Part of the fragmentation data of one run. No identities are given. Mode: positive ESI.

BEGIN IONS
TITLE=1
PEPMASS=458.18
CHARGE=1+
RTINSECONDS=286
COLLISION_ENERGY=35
296.06 100
278.07 28
439.16 17
338.15 17
440.16 14
415.25 11
295.18 8
297.10 7
441.14 5
414.21 5
397.18 5
361.07 4
279.10 4
318.20 3
END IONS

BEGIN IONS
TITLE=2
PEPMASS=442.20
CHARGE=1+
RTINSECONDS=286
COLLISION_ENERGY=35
280.16 100
345.14 94
262.19 19
346.12 14
281.12 12
327.14 12
322.16 9
424.14 4
263.18 2
352.13 2
END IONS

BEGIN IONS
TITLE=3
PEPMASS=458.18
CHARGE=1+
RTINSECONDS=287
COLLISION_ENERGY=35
296.07 100
278.03 27
439.26 18
338.19 17
440.24 14
297.13 9
415.15 9
295.15 7
397.28 6
414.23 5
361.20 4
312.17 4
413.17 3
441.25 3
END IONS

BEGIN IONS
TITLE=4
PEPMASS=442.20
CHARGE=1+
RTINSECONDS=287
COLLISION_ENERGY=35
280.17 100
345.16 92
262.19 15
346.14 13
281.16 13
327.14 11
322.19 9
424.20 3
183.14 2
END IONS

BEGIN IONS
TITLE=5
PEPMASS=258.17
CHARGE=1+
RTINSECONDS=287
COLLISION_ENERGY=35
240.10 100
116.10 8
212.19 5
END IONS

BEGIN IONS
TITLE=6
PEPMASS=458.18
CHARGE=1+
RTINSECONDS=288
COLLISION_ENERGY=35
296.14 100
278.09 27
338.11 19
439.11 19
415.26 15
440.24 12
414.28 10
295.27 9
297.18 8
361.18 8
397.16 7
252.15 5
279.13 4
337.27 3
END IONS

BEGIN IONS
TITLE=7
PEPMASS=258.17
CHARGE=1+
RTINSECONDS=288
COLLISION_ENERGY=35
240.12 100
116.10 9
212.19 5
END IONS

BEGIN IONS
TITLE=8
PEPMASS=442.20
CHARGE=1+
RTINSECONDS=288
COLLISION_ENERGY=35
345.17 100
280.18 95
346.17 14
281.19 12
262.20 12
327.17 11
322.20 8
424.21 3
183.23 2
END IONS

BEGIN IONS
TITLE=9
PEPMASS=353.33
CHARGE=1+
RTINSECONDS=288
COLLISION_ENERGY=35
279.25 100
335.32 33
129.14 27
336.29 15
208.20 11
112.10 10
280.24 10
207.23 6
203.26 5
177.11 3
334.25 2
END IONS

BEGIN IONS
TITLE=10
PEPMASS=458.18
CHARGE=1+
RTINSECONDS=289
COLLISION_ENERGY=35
296.12 100
278.10 23
439.18 18
338.07 14
440.15 13
414.19 9
295.20 9
415.11 9
252.11 7
297.10 7
361.08 7
441.27 4
397.19 3
336.22 3
END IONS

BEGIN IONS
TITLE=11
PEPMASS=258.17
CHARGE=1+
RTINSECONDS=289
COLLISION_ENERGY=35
240.11 100
116.09 13
212.17 7
END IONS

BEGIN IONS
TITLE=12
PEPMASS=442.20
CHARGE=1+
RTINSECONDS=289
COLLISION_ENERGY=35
345.12 100
280.14 86
346.10 15
281.14 12
327.19 10
262.15 10
322.16 8
424.21 3
183.12 3
END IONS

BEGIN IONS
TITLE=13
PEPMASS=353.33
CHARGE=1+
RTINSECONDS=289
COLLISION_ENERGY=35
279.28 100
335.32 31
129.15 29
336.31 14
208.21 11
112.11 9
280.25 6
207.21 5
203.26 5
177.08 2
334.47 2
END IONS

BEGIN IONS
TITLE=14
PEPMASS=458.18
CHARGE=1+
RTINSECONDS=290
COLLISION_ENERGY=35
296.13 100
278.08 26
439.15 22
415.14 22
338.11 19
440.22 14
252.14 10
297.11 10
295.20 8
414.25 8
441.22 8
361.10 7
294.16 5
397.25 4
END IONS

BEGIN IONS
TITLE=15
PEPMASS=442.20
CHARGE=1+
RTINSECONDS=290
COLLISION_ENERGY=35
345.13 100
280.15 86
346.13 14
281.13 12
327.14 9
262.17 8
322.15 7
424.18 2
183.15 2
END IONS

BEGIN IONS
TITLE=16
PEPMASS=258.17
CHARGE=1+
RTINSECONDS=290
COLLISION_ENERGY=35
240.12 100
116.10 14
212.21 7
END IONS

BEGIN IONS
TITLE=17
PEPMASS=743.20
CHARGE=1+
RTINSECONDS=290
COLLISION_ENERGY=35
303.03 100
465.02 21
611.09 21
597.12 6
435.04 4
449.01 4
END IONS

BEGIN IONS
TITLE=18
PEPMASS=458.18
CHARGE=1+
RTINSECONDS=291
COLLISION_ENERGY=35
296.15 100
415.20 34
439.20 28
338.17 17
278.23 15
440.16 12
361.11 11
297.14 11
414.17 9
252.24 8
295.16 7
441.19 5
312.17 5
368.10 3
END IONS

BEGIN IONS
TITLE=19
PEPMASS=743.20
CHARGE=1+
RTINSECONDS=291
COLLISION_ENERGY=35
303.02 100
465.03 21
611.07 20
597.07 6
435.08 4
449.00 4
END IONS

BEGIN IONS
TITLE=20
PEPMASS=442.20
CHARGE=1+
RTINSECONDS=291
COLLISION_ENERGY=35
345.20 100
280.17 78
346.16 13
281.16 11
327.15 10
262.17 6
322.20 6
424.17 2
END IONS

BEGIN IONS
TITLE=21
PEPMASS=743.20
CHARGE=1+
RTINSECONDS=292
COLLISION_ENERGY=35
303.07 100
611.09 22
465.07 21
597.08 6
449.08 4
435.10 4
END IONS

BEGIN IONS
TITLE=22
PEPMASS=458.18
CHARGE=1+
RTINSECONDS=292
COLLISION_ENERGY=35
296.10 100
415.22 36
439.15 25
278.17 17
440.25 16
295.15 12
361.09 11
297.10 10
252.16 10
338.16 10
414.22 9
441.27 7
279.21 5
413.25 4
END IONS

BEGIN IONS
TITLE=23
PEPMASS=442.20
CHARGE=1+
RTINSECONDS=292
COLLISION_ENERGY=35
345.17 100
280.18 79
346.12 14
327.18 11
281.15 10
262.16 5
322.20 5
424.27 2
END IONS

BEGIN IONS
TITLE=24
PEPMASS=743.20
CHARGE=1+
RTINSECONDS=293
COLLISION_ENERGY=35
303.04 100
465.04 21
611.10 20
597.10 6
435.05 4
449.06 4
END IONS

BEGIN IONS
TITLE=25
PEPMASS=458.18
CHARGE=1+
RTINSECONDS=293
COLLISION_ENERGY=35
296.06 100
415.20 30
439.16 27
277.97 17
440.25 15
361.09 15
295.09 12
414.29 9
338.05 9
252.17 9
297.12 8
413.16 7
441.29 6
294.23 3
END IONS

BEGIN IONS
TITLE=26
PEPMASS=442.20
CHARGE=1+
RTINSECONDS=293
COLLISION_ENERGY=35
345.19 100
280.17 77
346.16 13
327.15 10
281.17 9
322.20 5
262.18 4
328.17 2
424.22 2
END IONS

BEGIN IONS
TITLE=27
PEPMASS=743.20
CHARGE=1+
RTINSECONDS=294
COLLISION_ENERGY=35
303.06 100
465.07 22
611.13 19
597.13 6
449.05 4
435.12 4
END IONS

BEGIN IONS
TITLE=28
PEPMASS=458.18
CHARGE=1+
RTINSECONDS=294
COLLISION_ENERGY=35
296.11 100
439.17 33
415.29 32
440.26 22
278.12 14
361.15 12
295.15 12
338.17 10
297.22 9
413.18 7
441.19 7
293.22 6
294.17 6
414.19 4
END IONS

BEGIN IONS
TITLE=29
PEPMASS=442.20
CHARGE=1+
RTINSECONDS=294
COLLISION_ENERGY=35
345.12 100
280.15 79
346.14 14
281.16 11
327.14 10
262.15 5
322.18 4
424.21 2
END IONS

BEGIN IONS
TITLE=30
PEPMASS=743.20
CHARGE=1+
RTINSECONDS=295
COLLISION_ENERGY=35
303.04 100
465.02 21
611.11 20
597.07 6
435.07 4
449.09 4
END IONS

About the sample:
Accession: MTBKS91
